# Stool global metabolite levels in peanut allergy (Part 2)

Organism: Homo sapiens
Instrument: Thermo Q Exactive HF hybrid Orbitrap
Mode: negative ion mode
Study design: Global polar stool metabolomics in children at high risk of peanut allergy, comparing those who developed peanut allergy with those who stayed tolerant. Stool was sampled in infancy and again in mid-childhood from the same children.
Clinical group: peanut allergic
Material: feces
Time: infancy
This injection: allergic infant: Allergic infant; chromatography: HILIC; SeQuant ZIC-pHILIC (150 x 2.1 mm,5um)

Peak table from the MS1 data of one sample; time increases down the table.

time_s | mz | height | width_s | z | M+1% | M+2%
1575 | 93.018 | 5.4e4 | 21 | - | - | -
1576 | 101.023 | 5.3e4 | 16 | - | - | -
1578 | 131.071 | 6.1e4 | 12 | - | - | -
1578 | 101.980 | 4.4e4 | 33 | - | - | -
1580 | 140.977 | 6.9e4 | 29 | - | - | -
1580 | 336.888 | 5.3e4 | 126 | - | - | -
1581 | 400.868 | 2.6e5 | 88 | 1 | 5 | -
1581 | 294.904 | 2.4e5 | 102 | - | - | -
1581 | 80.011 | 2.1e5 | 50 | - | - | -
1581 | 367.882 | 7.3e4 | 41 | - | - | -
1581 | 92.021 | 6.3e4 | 40 | - | - | -
1584 | 100.966 | 7.0e4 | 9 | - | - | -
1584 | 117.018 | 5.5e4 | 43 | - | - | -
1585 | 95.979 | 6.4e4 | 139 | - | - | -
1585 | 612.796 | 5.6e4 | 50 | - | - | -
1585 | 96.987 | 5.3e4 | 28 | - | - | -
1586 | 334.896 | 1.6e5 | 109 | - | - | -
1586 | 140.965 | 1.1e5 | 193 | - | - | -
1586 | 347.885 | 9.6e4 | 61 | - | - | -
1586 | 272.922 | 8.4e4 | 117 | - | - | -
1586 | 101.003 | 6.7e4 | 14 | - | - | -
1588 | 506.832 | 5.0e4 | 80 | - | - | -
1589 | 440.860 | 5.6e4 | 88 | - | - | -
1589 | 356.884 | 4.6e4 | 94 | - | - | -
1593 | 364.873 | 6.5e4 | 83 | - | - | -
1593 | 100.966 | 5.7e4 | 10 | - | - | -
1594 | 89.008 | 1.0e5 | 21 | - | - | -
1594 | 91.039 | 8.1e4 | 99 | - | - | -
1594 | 164.071 | 4.6e4 | 67 | - | - | -
1596 | 159.066 | 5.9e4 | 64 | - | - | -
1596 | 101.023 | 5.8e4 | 24 | - | - | -
1598 | 131.071 | 5.4e4 | 39 | - | - | -
1599 | 89.039 | 1.1e5 | 26 | - | - | -
1600 | 101.003 | 4.4e4 | 17 | - | - | -
1602 | 89.008 | 8.8e4 | 9 | - | - | -
1602 | 100.966 | 4.7e4 | 12 | - | - | -
1603 | 89.038 | 7.1e4 | 9 | - | - | -
1603 | 151.039 | 4.6e4 | 26 | - | - | -
1609 | 89.008 | 1.0e5 | 6 | - | - | -
1618 | 89.008 | 8.3e4 | 16 | - | - | -
1620 | 89.038 | 1.0e5 | 13 | - | - | -
1631 | 89.008 | 1.0e5 | 20 | - | - | -
1632 | 121.029 | 1.7e5 | 208 | - | - | -
1633 | 134.960 | 1.0e5 | 174 | - | - | -
1634 | 117.018 | 5.3e4 | 28 | - | - | -
1641 | 244.906 | 5.2e4 | 14 | - | - | -
1641 | 129.055 | 5.0e4 | 10 | - | - | -
1644 | 204.913 | 2.1e5 | 25 | - | - | -
1644 | 95.979 | 7.0e4 | 63 | - | - | -
1644 | 131.071 | 5.3e4 | 53 | - | - | -
1649 | 260.880 | 4.9e4 | 58 | - | - | -
1650 | 92.021 | 8.0e4 | 93 | - | - | -
1650 | 101.023 | 6.4e4 | 26 | - | - | -
1650 | 159.066 | 5.5e4 | 12 | - | - | -
1652 | 96.976 | 4.4e4 | 24 | - | - | -
1653 | 116.981 | 1.2e5 | 20 | - | - | -
1653 | 89.038 | 1.1e5 | 16 | - | - | -
1653 | 160.985 | 1.1e5 | 19 | - | - | -
1653 | 171.138 | 6.2e4 | 467 | - | - | -
1654 | 129.055 | 6.9e4 | 28 | - | - | -
1654 | 151.039 | 5.2e4 | 24 | - | - | -
1654 | 97.983 | 5.0e4 | 14 | - | - | -
1656 | 166.054 | 7.2e4 | 6 | - | - | -
1659 | 74.967 | 5.3e4 | 15 | - | - | -
1661 | 89.039 | 1.1e5 | 15 | - | - | -
1661 | 101.023 | 6.4e4 | 20 | - | - | -
1661 | 117.962 | 5.6e4 | 10 | - | - | -
1661 | 144.074 | 5.3e4 | 35 | - | - | -
1661 | 93.018 | 4.9e4 | 34 | - | - | -
1661 | 117.018 | 4.9e4 | 20 | - | - | -
1663 | 172.916 | 2.9e5 | 39 | - | - | -
1663 | 200.941 | 1.6e5 | 35 | - | - | -
1663 | 156.939 | 1.5e5 | 35 | 1 | 12 | -
1663 | 119.001 | 9.3e4 | 15 | - | - | -
1663 | 156.913 | 8.8e4 | 12 | - | - | -
1663 | 420.800 | 7.1e4 | 26 | - | - | -
1663 | 254.871 | 6.1e4 | 17 | - | - | -
1663 | 358.799 | 5.7e4 | 30 | - | - | -
1663 | 161.045 | 5.1e4 | 31 | - | - | -
1663 | 238.885 | 4.8e4 | 30 | - | - | -
1663 | 98.024 | 4.5e4 | 32 | - | - | -
1664 | 276.853 | 1.2e5 | 27 | - | - | -
1664 | 101.060 | 9.8e4 | 21 | - | - | -
1664 | 222.885 | 9.5e4 | 29 | - | - | -
1664 | 162.939 | 6.2e4 | 56 | - | - | -
1665 | 336.817 | 2.9e5 | 20 | - | - | -
1665 | 141.973 | 1.7e5 | 27 | - | - | -
1665 | 320.843 | 1.6e5 | 29 | - | - | -
1665 | 262.904 | 1.1e5 | 23 | - | - | -
1665 | 144.954 | 1.0e5 | 22 | - | - | -
1665 | 177.931 | 1.0e5 | 22 | - | - | -
1665 | 436.774 | 9.4e4 | 22 | - | - | -
1665 | 300.860 | 9.0e4 | 19 | - | - | -
1665 | 360.862 | 8.3e4 | 23 | - | - | -
1665 | 159.066 | 5.9e4 | 51 | - | - | -
1665 | 374.773 | 5.2e4 | 19 | - | - | -
1667 | 282.887 | 1.0e5 | 29 | - | - | -
1667 | 398.818 | 1.0e5 | 19 | - | - | -
1667 | 97.983 | 9.7e4 | 21 | - | - | -
1667 | 242.895 | 9.0e4 | 25 | - | - | -
